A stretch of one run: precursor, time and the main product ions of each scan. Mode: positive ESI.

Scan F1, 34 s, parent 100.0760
> 50 %: 100.0762
≤ 15 %: 53.8438,55.5046,83.4074,92.1215

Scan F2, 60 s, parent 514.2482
> 50 %: 230.1376,276.1434
15–50 %: 110.0731,136.0771,144.1009,210.1120,231.1416,258.1322,277.1466,300.1541

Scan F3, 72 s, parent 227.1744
> 50 %: 116.0690
15–50 %: 97.9687,120.0773,146.0244,160.9896,170.9866,178.9982,184.0065
≤ 15 %: 96.9860,109.9961

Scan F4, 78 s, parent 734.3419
> 50 %: 276.1418
15–50 %: 230.1368,258.1313,277.1481
≤ 15 %: 132.1014,143.0689,144.1025,203.0909,240.1216,496.2367

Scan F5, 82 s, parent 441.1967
> 50 %: 144.0816
15–50 %: 129.1021,133.0285,138.0590,159.0858,201.1199,241.0601,319.0682,330.1070,347.1873

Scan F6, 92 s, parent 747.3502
> 50 %: 244.1291
15–50 %: 147.0753,173.1264
≤ 15 %: 201.1239,203.0905,245.1305,286.0993,468.2074,486.2144,747.3581

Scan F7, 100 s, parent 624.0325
> 50 %: 622.0295
≤ 15 %: 331.9532,393.9702,415.9699,455.9854,475.9951,477.9874,540.0058,558.0150,624.0334

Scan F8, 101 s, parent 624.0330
> 50 %: 622.0294
≤ 15 %: 393.9703,413.9772,415.9722,455.9871,475.9926,477.9898,540.0042,558.0182,624.0308

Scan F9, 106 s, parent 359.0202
> 50 %: 107.0489
15–50 %: 129.0657,152.1048,170.1154,196.1434,197.1280,269.0273,270.0277,287.0372,331.0272

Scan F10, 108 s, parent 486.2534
> 50 %: 143.1175,187.1084,245.1122
15–50 %: 171.1143,209.0918,215.1373,313.2136,335.1650,337.1781,471.2702

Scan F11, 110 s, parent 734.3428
> 50 %: 276.1431
15–50 %: 258.1325,277.1480
≤ 15 %: 143.0680,143.0930,210.1100,230.1368,248.1471,259.1345,496.2317

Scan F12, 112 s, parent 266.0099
> 50 %: 107.0491,120.0796
15–50 %: 103.0522,105.0684,121.0834,162.9814,190.9906,250.1410
≤ 15 %: 130.0818,209.0079

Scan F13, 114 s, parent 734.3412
> 50 %: 276.1415
15–50 %: 230.1374,248.1484,258.1316,277.1468
≤ 15 %: 111.0431,132.0973,143.0730,203.0994,496.2395

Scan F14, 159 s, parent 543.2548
> 50 %: 144.0810,276.1189,305.1469
15–50 %: 143.1164,185.1079,201.1234,217.1156,287.1376,288.1227,525.2408

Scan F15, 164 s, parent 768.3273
> 50 %: 310.1288
15–50 %: 127.0373,143.0699,166.0843,178.0843,185.0809,244.0972,292.1151,311.1291,530.2225

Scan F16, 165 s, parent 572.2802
> 50 %: 156.0770
15–50 %: 110.0711,129.1009,217.1160,231.0996,255.1439,572.2808
≤ 15 %: 227.1065,228.0997,245.1108

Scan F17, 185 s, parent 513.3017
> 50 %: 197.1262,215.1399,239.1494,244.1293
15–50 %: 136.0755,185.1278,186.1203,187.1088,230.1125,253.1242

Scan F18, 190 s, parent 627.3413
> 50 %: 203.1003,229.1523,300.1562,301.1590,323.1966,353.2039,397.2106,398.2088,624.0311
15–50 %: 230.1434

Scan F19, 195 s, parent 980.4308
> 50 %: 143.0715,159.0909,187.1068,204.0878,260.1388,291.1266,507.2050,693.2792,777.3446,980.4379

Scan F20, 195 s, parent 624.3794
> 50 %: 397.2070,622.0291
15–50 %: 203.1012,300.1548,540.0050
≤ 15 %: 126.0547,195.1124,301.1587,398.2104,477.9872

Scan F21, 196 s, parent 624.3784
> 50 %: 397.2076,622.0293
15–50 %: 203.1016,300.1551,540.0051
≤ 15 %: 126.0546,195.1131,301.1581,398.2093,558.0167

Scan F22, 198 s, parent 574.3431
> 50 %: 199.1801,227.1739,229.1162
15–50 %: 185.1632,187.1075,201.1227,213.1590,215.1377,231.0963,249.1059

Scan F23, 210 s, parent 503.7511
> 50 %: 117.0651,129.1010,136.0755,199.1061,227.1012,229.1154,231.1127,251.1375,287.1493,344.1810

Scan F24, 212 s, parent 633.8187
> 50 %: 187.1061
15–50 %: 129.1021,136.0741,171.1118,183.1469,187.0688,188.1070,201.1259,317.1148,351.2878

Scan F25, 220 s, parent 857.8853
> 50 %: 204.0861
15–50 %: 126.0546,138.0548,159.1115,168.0672,187.1063,191.1030,260.1355,286.1019,288.1519

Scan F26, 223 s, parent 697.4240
> 50 %: 244.1289
15–50 %: 199.1797,227.1747,245.1324
≤ 15 %: 147.0753,324.1191,340.2595,358.1700,454.3026,697.4255

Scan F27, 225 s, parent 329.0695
> 50 %: 179.0337
15–50 %: 131.0142,137.0244,164.9993,180.0367
≤ 15 %: 136.0765,175.0049,193.0193,194.0219,211.0284

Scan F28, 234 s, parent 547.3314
> 50 %: 133.0856,136.0750,177.1116
15–50 %: 120.0792,215.1406,233.1253,244.1649,261.1240,279.0977,454.2987

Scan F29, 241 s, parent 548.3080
> 50 %: 136.0751,215.1378
≤ 15 %: 137.0786,143.1170,169.1311,171.1126,187.1066,216.1433,261.1224,378.1997

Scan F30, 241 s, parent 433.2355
> 50 %: 253.1423,433.2355
15–50 %: 130.0854,144.1015,283.0610,313.0684
≤ 15 %: 120.0789,151.1103,169.1239,256.1517

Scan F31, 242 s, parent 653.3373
> 50 %: 653.3353
15–50 %: 213.0844,215.1376,427.2163
≤ 15 %: 120.0791,133.0852,136.0763,233.1626,261.1591,272.1700

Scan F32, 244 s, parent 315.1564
> 50 %: 145.0159,189.0419,233.0689,315.1539
15–50 %: 159.0903,161.0634,163.0256,251.0787,277.0962,293.1457

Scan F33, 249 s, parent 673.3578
> 50 %: 136.0743,215.1373,231.1159,360.1577
15–50 %: 129.1039,197.1286,203.1198,229.1554,263.1364,285.1551

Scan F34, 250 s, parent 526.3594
> 50 %: 215.1389
15–50 %: 185.1644,187.1058,199.1793,201.1217,213.1597,216.1402,229.1219,229.1564
≤ 15 %: 110.0710

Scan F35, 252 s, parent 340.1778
> 50 %: 132.0807,136.0741,137.0791,165.0736,263.1153,293.1652
15–50 %: 96.0623,107.0851,150.0887,173.1347

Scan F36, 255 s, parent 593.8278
> 50 %: 129.1013,136.0764,155.0811,224.1004,418.2243
15–50 %: 180.1028,201.1260,211.1415,229.1205,234.1444

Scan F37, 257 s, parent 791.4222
> 50 %: 272.1593,449.2380
15–50 %: 185.0907,201.1220,227.1033,266.1493,343.1957,450.2413,530.2439,791.4141

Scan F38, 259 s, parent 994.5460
> 50 %: 768.3773
15–50 %: 671.3233,769.3807,994.5457
≤ 15 %: 126.0546,195.1128,508.2392,574.2692,672.3290,770.3804

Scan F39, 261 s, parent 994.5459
> 50 %: 768.3772
15–50 %: 769.3805,994.5452
≤ 15 %: 195.1116,227.1746,508.2380,574.2715,671.3237,672.3247,770.3812

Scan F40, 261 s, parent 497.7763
> 50 %: 126.0540,132.1010,177.0532,195.1108,199.1792,215.1381,243.1324,411.1869
15–50 %: 197.1268,282.1423

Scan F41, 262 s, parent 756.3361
> 50 %: 136.0744
15–50 %: 234.1227,262.1160,283.1308,359.1684,525.2228
≤ 15 %: 137.0771,260.0848,397.1774,550.2198

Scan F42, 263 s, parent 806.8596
> 50 %: 136.0746,203.1021,221.1116,383.2291
15–50 %: 229.1530,233.1662,234.1192,262.1202,359.1713,526.2364

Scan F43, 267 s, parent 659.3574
> 50 %: 228.0972,229.1544
15–50 %: 147.0763,157.0607,175.0708,226.1549,246.1079
≤ 15 %: 159.0764,230.1576,333.1404

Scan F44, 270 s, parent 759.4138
> 50 %: 173.1276,201.1222,229.1547
15–50 %: 226.1535,228.0955,376.2213
≤ 15 %: 175.0726,428.2158,472.2895,610.3500

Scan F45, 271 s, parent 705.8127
> 50 %: 120.0811,165.0537,182.0793,234.1205
15–50 %: 130.0661,136.0744,180.1005,260.0845,262.1188,343.1611

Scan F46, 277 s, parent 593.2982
> 50 %: 343.1644
15–50 %: 344.1700
≤ 15 %: 120.0804,129.1001,198.1299,451.2055,468.2071,469.2201,591.2835,593.2996

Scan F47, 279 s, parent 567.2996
> 50 %: 120.0789,564.2881,567.3018
15–50 %: 110.0711,136.0750,157.1329,217.0857,229.1550,564.7921,565.3717

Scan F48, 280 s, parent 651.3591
> 50 %: 185.1625,215.1356,229.1545,264.1234,311.1750,341.1858,359.1957,369.1813,377.2043,387.1921

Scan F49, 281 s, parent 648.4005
> 50 %: 120.0813,185.1634,213.1586,429.2688
15–50 %: 169.1325,215.1404,229.1529,233.1492,342.2073,359.1956

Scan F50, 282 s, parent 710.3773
> 50 %: 219.1485,247.1426
15–50 %: 120.0801,360.2282,457.2354
≤ 15 %: 136.0748,217.1351,220.1512,228.1317,526.2096

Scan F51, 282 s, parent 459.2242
> 50 %: 180.1016
15–50 %: 303.1674
≤ 15 %: 124.0744,135.1144,157.0606,181.1054,244.0952,290.1029,440.3126,457.3394

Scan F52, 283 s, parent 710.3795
> 50 %: 219.1492,247.1443
15–50 %: 120.0793,248.1471,261.1609,360.2276,457.2340,457.7393
≤ 15 %: 129.1008,220.1475

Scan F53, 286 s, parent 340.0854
> 50 %: 158.9755,160.9723
15–50 %: 110.0693,117.0705,145.0635,180.0964,228.0684,235.0079,263.0359,291.0338

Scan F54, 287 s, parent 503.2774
> 50 %: 503.2744
15–50 %: 126.0563,129.1010,146.1174,195.1126,199.1824,227.1727,287.1380,296.1253,305.1749

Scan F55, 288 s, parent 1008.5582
> 50 %: 782.3923
15–50 %: 685.3376,783.3939,1008.5585
≤ 15 %: 195.1149,508.2410,637.2834,686.3469,782.5352,784.3972

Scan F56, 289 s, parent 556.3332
> 50 %: 199.1798,227.1741,229.1544,243.1691
15–50 %: 230.1566
≤ 15 %: 197.1269,200.1817,201.0855,244.1715,328.2213

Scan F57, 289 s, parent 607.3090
> 50 %: 343.1646
15–50 %: 344.1697,607.3076
≤ 15 %: 120.0789,129.1013,215.1363,263.1346,464.2170,466.2307,482.2223

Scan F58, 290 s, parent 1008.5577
> 50 %: 782.3904
15–50 %: 685.3369,783.3926,1008.5515
≤ 15 %: 126.0547,308.1959,346.1303,589.2872,686.3358,784.3909

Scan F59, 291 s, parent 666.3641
> 50 %: 243.1698
15–50 %: 120.0794,129.1019,175.0682,180.0997,200.1412,226.1549,228.0982,246.1075,349.1825

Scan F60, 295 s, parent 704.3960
> 50 %: 263.1369
15–50 %: 129.1036,136.0748,157.0985,157.1295,185.1273,201.1238,217.1342,329.1826,442.2677

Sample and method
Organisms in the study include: Homo sapiens, Rattus norvegicus
MS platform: maXis
Preparation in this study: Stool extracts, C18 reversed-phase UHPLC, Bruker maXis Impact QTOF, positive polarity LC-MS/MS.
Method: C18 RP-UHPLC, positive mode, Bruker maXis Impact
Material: stool
Dataset: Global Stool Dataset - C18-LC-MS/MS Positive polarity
